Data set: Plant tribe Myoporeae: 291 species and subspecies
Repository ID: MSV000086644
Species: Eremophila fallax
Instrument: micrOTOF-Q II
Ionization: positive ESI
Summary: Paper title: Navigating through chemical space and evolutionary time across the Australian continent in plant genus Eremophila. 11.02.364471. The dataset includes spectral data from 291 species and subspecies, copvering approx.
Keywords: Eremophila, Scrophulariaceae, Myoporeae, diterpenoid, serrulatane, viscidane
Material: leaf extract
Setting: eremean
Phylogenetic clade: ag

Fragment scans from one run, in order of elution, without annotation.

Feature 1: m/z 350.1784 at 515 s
peak 83.049 100, peak 86.060 7, peak 98.061 13, peak 119.087 11, peak 145.068 7, peak 164.107 10, peak 204.139 7, peak 206.117 13,
peak 230.119 9, peak 232.133 19, peak 234.114 43, peak 250.143 11, peak 252.124 20, peak 258.110 7

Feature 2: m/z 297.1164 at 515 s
peak 83.049 100, peak 84.049 7, peak 93.036 5, peak 101.057 6, peak 111.047 3, peak 121.029 22, peak 139.042 8, peak 153.056 3,
peak 163.039 3, peak 181.052 26, peak 199.060 13

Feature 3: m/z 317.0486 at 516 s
peak 245.033 4, peak 245.091 3, peak 274.046 5, peak 301.035 8, peak 302.043 100, peak 303.043 21

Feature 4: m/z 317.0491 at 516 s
peak 274.045 4, peak 301.032 5, peak 302.041 100, peak 303.045 19

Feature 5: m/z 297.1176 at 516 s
peak 65.039 4, peak 83.050 100, peak 84.054 6, peak 93.034 6, peak 101.061 4, peak 121.027 21, peak 139.042 7, peak 153.054 4,
peak 181.049 13, peak 199.062 18

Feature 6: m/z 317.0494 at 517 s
peak 274.051 4, peak 301.035 4, peak 302.042 100, peak 303.044 15

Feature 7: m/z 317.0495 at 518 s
peak 274.044 4, peak 301.034 4, peak 302.043 100, peak 303.045 14

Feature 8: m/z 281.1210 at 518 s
peak 83.049 100, peak 84.050 15, peak 95.047 15, peak 105.034 42, peak 107.083 4, peak 121.065 4, peak 123.044 32, peak 137.060 8,
peak 165.054 24, peak 165.103 4, peak 183.065 7

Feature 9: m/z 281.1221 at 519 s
peak 67.053 3, peak 83.049 100, peak 84.050 4, peak 95.049 7, peak 105.034 38, peak 109.064 4, peak 123.044 26, peak 124.046 4,
peak 137.061 13, peak 165.054 14, peak 183.063 6, peak 221.120 3

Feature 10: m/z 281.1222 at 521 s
peak 83.049 100, peak 84.053 5, peak 95.050 8, peak 105.034 35, peak 106.035 4, peak 123.044 28, peak 137.060 10, peak 165.054 13,
peak 183.066 4

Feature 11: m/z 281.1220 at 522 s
peak 83.049 100, peak 84.052 6, peak 95.049 10, peak 105.034 34, peak 123.044 25, peak 137.060 10, peak 165.055 14, peak 183.065 6

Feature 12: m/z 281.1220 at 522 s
peak 83.049 100, peak 84.052 5, peak 95.049 11, peak 105.034 37, peak 123.044 29, peak 137.060 12, peak 165.055 15, peak 183.065 6

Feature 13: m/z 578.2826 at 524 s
peak 83.048 10, peak 163.078 3, peak 183.066 37, peak 184.068 5, peak 221.118 15, peak 263.128 14, peak 281.139 100, peak 282.142 20,
peak 283.144 4

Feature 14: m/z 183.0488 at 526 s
peak 65.041 9, peak 67.053 89, peak 68.059 8, peak 77.039 27, peak 79.054 11, peak 91.055 26, peak 95.050 100, peak 105.033 11,
peak 109.064 14, peak 110.998 6, peak 123.045 26, peak 124.051 10, peak 137.061 7, peak 147.080 10

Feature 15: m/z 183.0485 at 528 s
peak 65.038 20, peak 67.054 93, peak 68.057 9, peak 77.040 17, peak 79.056 7, peak 91.054 26, peak 95.049 100, peak 96.057 9,
peak 97.030 8, peak 109.063 16, peak 119.053 8, peak 123.044 25, peak 125.026 14, peak 137.060 12

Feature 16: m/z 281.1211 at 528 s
peak 83.049 100, peak 84.052 5, peak 95.049 11, peak 123.044 34, peak 137.059 3, peak 165.055 10, peak 183.065 32

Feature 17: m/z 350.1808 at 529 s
peak 81.069 8, peak 83.049 93, peak 86.059 21, peak 98.062 10, peak 119.086 8, peak 121.066 14, peak 164.109 26, peak 204.142 14,
peak 206.118 34, peak 232.137 10, peak 234.114 100, peak 235.123 13, peak 252.118 50, peak 253.131 10

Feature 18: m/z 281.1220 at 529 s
peak 67.054 4, peak 83.049 100, peak 84.052 5, peak 95.049 12, peak 123.044 37, peak 124.047 3, peak 137.060 4, peak 165.055 12,
peak 183.065 34

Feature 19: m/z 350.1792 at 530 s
peak 83.049 95, peak 86.058 13, peak 98.060 14, peak 119.087 14, peak 121.063 19, peak 124.078 9, peak 147.082 10, peak 164.105 29,
peak 192.101 12, peak 206.116 33, peak 232.136 14, peak 234.113 100, peak 235.116 16, peak 252.121 77

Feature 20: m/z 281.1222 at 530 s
peak 67.054 3, peak 83.049 100, peak 84.052 6, peak 95.049 12, peak 123.044 34, peak 125.024 4, peak 165.054 10, peak 183.065 32,
peak 184.069 4

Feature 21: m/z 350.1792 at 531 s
peak 83.049 71, peak 86.061 13, peak 98.063 7, peak 121.066 14, peak 147.080 11, peak 164.108 30, peak 192.102 11, peak 206.116 34,
peak 216.101 11, peak 232.140 12, peak 234.111 100, peak 235.116 21, peak 252.126 41, peak 253.128 7

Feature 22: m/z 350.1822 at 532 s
peak 83.048 51, peak 84.052 10, peak 86.060 21, peak 98.059 23, peak 121.070 18, peak 164.105 25, peak 192.102 10, peak 204.142 14,
peak 206.117 17, peak 232.129 22, peak 234.113 100, peak 235.118 18, peak 252.123 53, peak 253.127 9

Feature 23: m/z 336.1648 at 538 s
peak 83.049 100, peak 150.088 7, peak 174.093 10, peak 190.125 27, peak 191.125 9, peak 192.104 92, peak 193.109 11, peak 196.094 8,
peak 210.113 8, peak 216.100 15, peak 220.096 20, peak 236.129 10, peak 238.108 74, peak 239.108 13

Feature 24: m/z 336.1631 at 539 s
peak 81.069 5, peak 83.048 92, peak 174.092 10, peak 190.123 27, peak 191.131 6, peak 192.102 100, peak 193.107 10, peak 196.102 4,
peak 216.103 10, peak 220.100 16, peak 234.112 4, peak 236.123 7, peak 238.106 69, peak 239.115 10

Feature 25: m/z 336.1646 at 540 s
peak 81.069 7, peak 83.049 100, peak 164.106 6, peak 180.064 8, peak 190.125 26, peak 191.126 8, peak 192.101 89, peak 193.101 10,
peak 196.097 7, peak 216.101 15, peak 220.100 11, peak 236.131 8, peak 238.109 72, peak 239.106 9

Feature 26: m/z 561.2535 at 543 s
peak 83.049 100, peak 84.056 5, peak 147.046 3, peak 154.107 3, peak 163.078 5, peak 175.130 4, peak 181.086 16, peak 245.118 5,
peak 263.127 95, peak 264.132 15, peak 281.137 30, peak 282.143 6

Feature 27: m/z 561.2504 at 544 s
peak 83.049 100, peak 84.053 4, peak 137.099 5, peak 147.042 4, peak 163.077 5, peak 181.087 19, peak 182.085 3, peak 263.126 79,
peak 263.227 4, peak 264.132 13, peak 281.137 30

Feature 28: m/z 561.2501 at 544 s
peak 83.049 100, peak 84.051 5, peak 137.092 4, peak 163.078 4, peak 181.086 15, peak 263.127 82, peak 264.133 17, peak 265.135 3,
peak 281.138 22, peak 282.140 6

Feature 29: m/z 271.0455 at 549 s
peak 119.045 39, peak 153.019 100, peak 229.038 30

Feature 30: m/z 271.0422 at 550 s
peak 81.037 34, peak 153.021 100, peak 199.060 35

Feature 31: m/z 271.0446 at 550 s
peak 119.050 30, peak 153.020 100, peak 213.087 24

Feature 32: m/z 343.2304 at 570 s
peak 69.070 22, peak 81.070 20, peak 93.070 19, peak 99.081 23, peak 105.070 45, peak 107.086 16, peak 109.101 28, peak 119.086 100,
peak 120.089 14, peak 121.100 21, peak 127.111 19, peak 147.117 13, peak 203.179 20, peak 221.191 40

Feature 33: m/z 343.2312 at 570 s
peak 69.070 24, peak 81.070 30, peak 93.070 15, peak 95.085 18, peak 99.082 21, peak 105.070 46, peak 107.085 13, peak 109.101 30,
peak 119.085 100, peak 121.101 21, peak 127.112 18, peak 133.101 18, peak 203.180 17, peak 221.191 49

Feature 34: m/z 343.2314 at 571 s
peak 69.069 18, peak 81.069 31, peak 95.085 18, peak 99.080 26, peak 105.070 42, peak 107.084 13, peak 109.102 25, peak 119.085 100,
peak 121.102 17, peak 127.111 14, peak 133.100 15, peak 147.115 18, peak 203.179 16, peak 221.190 40

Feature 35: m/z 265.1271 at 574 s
peak 79.055 10, peak 81.069 8, peak 83.049 100, peak 84.050 6, peak 107.049 11, peak 117.074 4, peak 119.085 4, peak 121.062 13,
peak 121.101 5, peak 125.060 43, peak 126.062 5, peak 167.070 58, peak 168.069 9, peak 191.073 6

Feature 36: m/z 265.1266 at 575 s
peak 79.055 7, peak 81.070 4, peak 83.049 100, peak 84.051 6, peak 93.068 3, peak 107.050 6, peak 121.063 7, peak 122.067 3,
peak 125.061 31, peak 149.056 6, peak 167.069 39, peak 168.067 3

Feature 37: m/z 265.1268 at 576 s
peak 79.055 13, peak 81.068 5, peak 83.049 100, peak 84.053 4, peak 97.063 6, peak 107.049 10, peak 119.086 6, peak 121.064 13,
peak 125.060 39, peak 126.063 4, peak 167.071 35, peak 168.074 4

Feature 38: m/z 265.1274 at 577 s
peak 79.055 8, peak 81.070 6, peak 83.049 100, peak 84.051 6, peak 107.050 8, peak 121.065 11, peak 125.059 43, peak 126.063 3,
peak 149.062 5, peak 163.076 3, peak 167.070 38, peak 168.074 5

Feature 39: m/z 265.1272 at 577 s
peak 79.054 10, peak 81.069 4, peak 83.049 100, peak 84.051 5, peak 93.071 5, peak 107.050 4, peak 121.065 12, peak 125.059 41,
peak 149.061 5, peak 167.071 38, peak 168.070 3

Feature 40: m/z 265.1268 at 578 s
peak 79.054 9, peak 81.070 4, peak 83.049 100, peak 84.052 4, peak 93.070 5, peak 107.050 8, peak 121.064 10, peak 125.060 40,
peak 126.063 4, peak 149.061 8, peak 167.071 40

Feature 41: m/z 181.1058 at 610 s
peak 77.039 17, peak 79.053 17, peak 81.069 20, peak 91.053 29, peak 93.070 32, peak 95.085 33, peak 105.072 16, peak 107.086 100,
peak 117.070 9, peak 119.091 13, peak 121.104 24, peak 135.116 48, peak 145.100 18, peak 163.115 9

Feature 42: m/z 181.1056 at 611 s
peak 67.054 17, peak 77.038 19, peak 79.054 41, peak 81.069 39, peak 91.055 64, peak 93.071 91, peak 95.084 22, peak 105.071 22,
peak 107.086 100, peak 121.101 67, peak 135.118 97, peak 139.078 23, peak 145.100 41, peak 163.113 18

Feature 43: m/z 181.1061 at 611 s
peak 77.039 20, peak 79.053 33, peak 81.068 18, peak 91.055 21, peak 93.069 70, peak 95.088 28, peak 105.068 17, peak 107.086 100,
peak 119.086 38, peak 121.065 18, peak 121.100 53, peak 135.116 61, peak 145.100 20, peak 163.114 22

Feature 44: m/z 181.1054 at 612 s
peak 79.055 38, peak 81.067 24, peak 91.054 35, peak 93.070 99, peak 95.086 56, peak 105.068 27, peak 107.086 100, peak 108.086 13,
peak 119.088 14, peak 121.065 26, peak 121.104 35, peak 122.107 14, peak 135.118 61, peak 163.112 24

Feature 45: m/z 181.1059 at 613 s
peak 79.054 26, peak 81.069 21, peak 91.053 35, peak 93.070 95, peak 95.085 36, peak 105.070 31, peak 107.086 100, peak 111.042 21,
peak 119.086 25, peak 121.066 20, peak 121.101 41, peak 135.116 70, peak 145.106 15, peak 163.109 33

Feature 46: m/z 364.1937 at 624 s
peak 83.050 100, peak 84.051 9, peak 178.126 7, peak 196.112 5, peak 218.152 19, peak 219.152 5, peak 220.129 15, peak 248.126 16,
peak 266.137 7, peak 300.225 7

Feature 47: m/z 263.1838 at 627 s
peak 79.054 12, peak 81.069 18, peak 83.054 9, peak 91.056 16, peak 93.071 30, peak 95.086 9, peak 105.070 94, peak 106.072 9,
peak 107.086 22, peak 109.100 15, peak 119.087 100, peak 121.103 26, peak 133.111 14, peak 147.116 35

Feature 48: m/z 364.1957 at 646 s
peak 81.070 8, peak 83.050 100, peak 216.138 7, peak 218.156 54, peak 220.132 83, peak 221.134 8, peak 244.129 17, peak 248.124 14,
peak 262.130 6, peak 264.169 9, peak 266.136 40, peak 267.142 7, peak 290.140 10, peak 300.191 8

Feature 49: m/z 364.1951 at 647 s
peak 83.049 100, peak 84.053 6, peak 202.120 5, peak 216.140 8, peak 218.155 47, peak 219.151 7, peak 220.135 93, peak 221.138 13,
peak 244.132 19, peak 248.125 5, peak 264.159 10, peak 266.139 56, peak 267.140 8, peak 300.192 6

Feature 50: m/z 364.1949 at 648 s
peak 81.070 6, peak 83.049 100, peak 150.090 6, peak 163.115 4, peak 218.155 45, peak 219.156 9, peak 220.134 91, peak 221.137 14,
peak 244.135 13, peak 248.136 4, peak 264.164 5, peak 266.138 53, peak 267.146 12, peak 300.197 10

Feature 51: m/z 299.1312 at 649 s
peak 83.049 100, peak 85.066 10, peak 97.030 5, peak 97.066 13, peak 99.034 6, peak 109.062 7, peak 113.060 16, peak 125.026 8,
peak 141.055 27, peak 155.070 8, peak 165.047 10, peak 165.086 6, peak 183.065 13, peak 201.075 10

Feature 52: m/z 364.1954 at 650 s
peak 83.049 100, peak 84.050 4, peak 180.097 5, peak 202.124 7, peak 218.153 39, peak 219.155 6, peak 220.134 96, peak 221.136 13,
peak 244.140 5, peak 248.127 5, peak 266.139 51, peak 267.140 10, peak 282.193 7, peak 300.190 5

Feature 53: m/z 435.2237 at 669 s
peak 91.052 4, peak 119.087 5, peak 135.044 3, peak 145.109 5, peak 159.114 5, peak 163.039 100, peak 164.044 13, peak 165.053 4,
peak 181.049 8, peak 201.162 10, peak 382.262 4

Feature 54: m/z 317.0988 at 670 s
peak 67.060 5, peak 83.048 100, peak 84.052 6, peak 95.048 14, peak 96.048 6, peak 173.034 12, peak 175.033 7, peak 219.041 21,
peak 220.042 12

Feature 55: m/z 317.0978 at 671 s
peak 79.051 4, peak 83.048 100, peak 85.024 4, peak 95.049 7, peak 114.988 5, peak 121.066 3, peak 123.047 4, peak 159.023 4,
peak 173.037 6, peak 175.060 3, peak 201.030 3, peak 219.044 34, peak 220.086 3, peak 221.041 12

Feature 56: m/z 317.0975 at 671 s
peak 67.056 6, peak 83.048 100, peak 84.050 5, peak 93.069 5, peak 95.047 9, peak 113.014 8, peak 115.017 4, peak 123.039 8,
peak 165.049 5, peak 173.035 9, peak 199.060 4, peak 219.037 27, peak 220.046 4, peak 221.044 15

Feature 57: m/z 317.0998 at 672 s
peak 67.057 6, peak 79.054 4, peak 83.048 100, peak 84.053 7, peak 95.052 14, peak 101.056 4, peak 113.016 8, peak 141.007 7,
peak 147.046 4, peak 173.037 14, peak 183.015 5, peak 219.039 35, peak 220.068 5, peak 221.030 8

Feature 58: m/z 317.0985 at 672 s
peak 67.055 6, peak 83.049 100, peak 84.049 5, peak 95.047 13, peak 101.057 5, peak 113.013 7, peak 123.040 6, peak 173.039 11,
peak 175.042 6, peak 219.042 39, peak 220.077 5, peak 221.039 15

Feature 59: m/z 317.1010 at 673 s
peak 67.053 6, peak 79.055 7, peak 83.049 100, peak 86.069 5, peak 95.048 19, peak 113.014 14, peak 123.048 7, peak 173.038 13,
peak 175.041 6, peak 201.042 8, peak 203.026 7, peak 219.041 38, peak 221.032 7, peak 302.046 8

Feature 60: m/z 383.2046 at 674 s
peak 81.070 4, peak 95.088 4, peak 105.070 19, peak 107.087 5, peak 109.102 5, peak 110.101 5, peak 119.086 23, peak 133.100 5,
peak 147.115 12, peak 163.037 100, peak 164.047 7, peak 181.045 11, peak 203.180 5, peak 355.223 6

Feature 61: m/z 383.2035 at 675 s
peak 69.069 5, peak 81.068 5, peak 93.068 6, peak 95.085 4, peak 105.070 22, peak 106.073 5, peak 109.101 4, peak 119.085 35,
peak 123.043 10, peak 133.099 5, peak 147.117 11, peak 163.039 100, peak 164.041 12, peak 181.048 13

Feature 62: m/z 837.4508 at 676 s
peak 105.071 4, peak 119.085 16, peak 163.038 40, peak 163.097 3, peak 181.049 100, peak 182.052 15, peak 203.180 48, peak 204.183 10,
peak 307.152 4, peak 383.222 92, peak 384.218 28, peak 401.233 18, peak 402.232 4, peak 419.234 4

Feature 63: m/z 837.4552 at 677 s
peak 105.072 4, peak 119.085 6, peak 163.039 23, peak 181.049 100, peak 182.052 11, peak 203.178 53, peak 204.184 6, peak 355.217 3,
peak 383.221 60, peak 384.224 18, peak 401.227 15, peak 402.224 5

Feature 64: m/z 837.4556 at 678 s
peak 119.086 13, peak 147.115 3, peak 163.039 30, peak 181.050 100, peak 182.052 12, peak 203.179 50, peak 204.182 12, peak 356.229 4,
peak 383.222 86, peak 384.224 24, peak 401.226 19, peak 402.226 3

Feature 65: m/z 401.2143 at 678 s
peak 69.071 5, peak 77.038 4, peak 81.069 6, peak 105.068 19, peak 107.087 6, peak 109.104 6, peak 119.085 28, peak 120.090 5,
peak 121.100 6, peak 147.118 11, peak 163.039 100, peak 164.042 10, peak 181.048 18, peak 203.180 6

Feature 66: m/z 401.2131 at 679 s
peak 81.069 8, peak 93.071 10, peak 95.083 5, peak 105.071 14, peak 107.085 8, peak 109.098 7, peak 119.084 25, peak 133.103 4,
peak 145.022 6, peak 147.119 16, peak 163.040 100, peak 164.041 10, peak 181.048 15, peak 203.179 9

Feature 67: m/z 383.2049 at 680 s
peak 105.070 24, peak 107.084 6, peak 109.099 6, peak 119.087 34, peak 120.087 5, peak 123.044 5, peak 133.101 7, peak 147.116 10,
peak 161.133 4, peak 163.039 100, peak 164.041 10, peak 181.050 17, peak 203.179 5, peak 355.226 6

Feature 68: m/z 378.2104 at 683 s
peak 83.048 100, peak 84.056 7, peak 182.117 5, peak 216.144 5, peak 228.125 5, peak 230.151 8, peak 232.167 16, peak 234.145 25,
peak 260.189 5, peak 280.156 6, peak 332.225 5, peak 376.248 6

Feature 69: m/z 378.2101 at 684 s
peak 83.049 100, peak 84.052 8, peak 121.104 6, peak 216.135 6, peak 232.166 30, peak 234.151 20, peak 262.134 5, peak 280.136 8,
peak 314.206 10

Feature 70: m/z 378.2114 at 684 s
peak 83.049 100, peak 84.050 4, peak 161.074 4, peak 216.141 8, peak 232.170 12, peak 233.172 5, peak 234.148 23, peak 262.140 5,
peak 280.167 7, peak 314.217 7

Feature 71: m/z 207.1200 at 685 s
peak 81.069 19, peak 83.049 100, peak 93.067 11, peak 107.088 7, peak 109.065 33, peak 123.130 5

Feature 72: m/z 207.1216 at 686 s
peak 67.052 3, peak 81.068 12, peak 83.049 100, peak 84.050 4, peak 95.084 3, peak 109.066 26, peak 110.069 4, peak 123.119 4

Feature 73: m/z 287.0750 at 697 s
peak 95.043 4, peak 107.051 6, peak 119.046 10, peak 123.049 3, peak 124.029 4, peak 147.044 61, peak 148.048 5, peak 167.033 100,
peak 168.043 8, peak 193.053 4, peak 237.030 3

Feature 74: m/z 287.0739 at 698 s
peak 67.020 4, peak 91.055 6, peak 107.048 7, peak 119.049 20, peak 119.078 5, peak 120.053 3, peak 123.041 6, peak 147.045 68,
peak 148.050 7, peak 167.034 100, peak 168.038 6

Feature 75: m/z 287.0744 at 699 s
peak 67.018 4, peak 91.053 4, peak 119.050 11, peak 123.043 7, peak 147.044 65, peak 148.048 6, peak 167.034 100, peak 168.037 15

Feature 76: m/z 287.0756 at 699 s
peak 91.055 4, peak 119.049 9, peak 147.044 80, peak 148.045 10, peak 167.034 100, peak 168.037 8

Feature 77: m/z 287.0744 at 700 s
peak 91.049 4, peak 119.054 11, peak 123.048 6, peak 147.044 60, peak 148.053 8, peak 167.033 100, peak 168.036 8, peak 269.071 3

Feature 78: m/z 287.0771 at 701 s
peak 91.056 3, peak 107.052 5, peak 119.049 14, peak 123.042 4, peak 147.044 55, peak 147.126 3, peak 167.033 100, peak 168.036 5

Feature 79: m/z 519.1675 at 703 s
peak 84.053 6, peak 177.049 6, peak 181.048 7, peak 181.093 15, peak 191.070 34, peak 197.082 20, peak 202.060 8, peak 207.067 6,
peak 209.079 100, peak 210.082 18, peak 251.089 56, peak 251.154 10, peak 252.097 12, peak 399.142 7

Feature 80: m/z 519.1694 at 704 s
peak 148.108 8, peak 149.060 11, peak 177.057 10, peak 181.044 9, peak 181.095 12, peak 191.071 23, peak 207.074 7, peak 208.066 7,
peak 209.082 100, peak 210.089 9, peak 239.091 7, peak 251.091 52, peak 267.085 9, peak 427.165 8

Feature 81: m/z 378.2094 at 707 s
peak 81.069 10, peak 83.049 100, peak 190.082 9, peak 230.159 12, peak 232.171 52, peak 233.177 13, peak 234.150 77, peak 235.152 11,
peak 258.151 26, peak 278.179 9, peak 280.159 38, peak 281.164 11, peak 314.210 15, peak 360.212 9

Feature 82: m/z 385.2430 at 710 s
peak 69.069 32, peak 81.069 46, peak 95.084 28, peak 99.080 23, peak 105.069 66, peak 107.088 22, peak 109.101 21, peak 119.085 100,
peak 121.101 32, peak 127.111 17, peak 133.103 20, peak 147.115 20, peak 203.179 25, peak 221.190 53

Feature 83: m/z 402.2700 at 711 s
peak 69.068 26, peak 81.069 25, peak 95.084 17, peak 99.080 30, peak 105.070 45, peak 107.086 19, peak 109.101 31, peak 111.118 18,
peak 119.087 100, peak 147.115 19, peak 175.146 19, peak 203.179 35, peak 221.190 97, peak 222.194 20

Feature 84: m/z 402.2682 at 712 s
peak 69.070 21, peak 81.069 19, peak 93.070 20, peak 99.082 18, peak 105.069 41, peak 107.085 18, peak 109.103 18, peak 119.086 100,
peak 121.101 24, peak 127.111 20, peak 133.102 16, peak 147.119 21, peak 203.181 29, peak 221.191 62

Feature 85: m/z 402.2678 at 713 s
peak 69.069 27, peak 81.071 30, peak 87.046 24, peak 95.084 29, peak 99.081 30, peak 105.070 47, peak 109.101 30, peak 111.118 18,
peak 119.085 100, peak 127.113 22, peak 133.103 21, peak 147.117 20, peak 203.181 35, peak 221.189 78

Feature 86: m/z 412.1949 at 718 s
peak 83.050 100, peak 84.053 7, peak 264.141 8, peak 266.154 72, peak 267.156 12, peak 268.132 74, peak 269.139 18, peak 292.135 23,
peak 296.140 7, peak 305.752 7, peak 312.162 14, peak 313.158 9, peak 314.143 51, peak 338.135 13

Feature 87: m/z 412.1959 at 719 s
peak 83.049 100, peak 250.115 10, peak 264.138 8, peak 266.156 46, peak 267.154 12, peak 268.134 49, peak 269.134 13, peak 292.135 16,
peak 296.122 8, peak 310.151 8, peak 312.158 13, peak 314.141 61, peak 338.134 10, peak 348.192 11

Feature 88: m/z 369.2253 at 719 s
peak 69.069 15, peak 81.070 11, peak 93.074 11, peak 95.086 24, peak 105.070 71, peak 107.051 48, peak 107.086 16, peak 109.106 12,
peak 119.086 100, peak 121.099 30, peak 133.100 14, peak 147.117 51, peak 161.132 17, peak 203.181 11

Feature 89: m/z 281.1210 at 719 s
peak 79.054 10, peak 81.069 9, peak 83.050 100, peak 83.084 11, peak 84.052 6, peak 91.062 15, peak 93.072 15, peak 101.058 9,
peak 105.067 5, peak 107.081 7, peak 109.074 6, peak 121.098 9, peak 183.064 39, peak 184.077 8

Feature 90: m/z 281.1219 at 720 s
peak 81.067 7, peak 83.050 100, peak 84.052 5, peak 91.051 10, peak 93.072 7, peak 95.049 6, peak 101.059 18, peak 121.065 4,
peak 125.064 6, peak 135.082 7, peak 139.114 6, peak 145.094 5, peak 183.066 54, peak 199.106 5

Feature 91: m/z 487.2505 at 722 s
peak 81.068 8, peak 85.065 5, peak 105.067 9, peak 119.084 14, peak 127.131 4, peak 145.104 4, peak 163.039 100, peak 164.041 18,
peak 221.187 7, peak 311.136 4
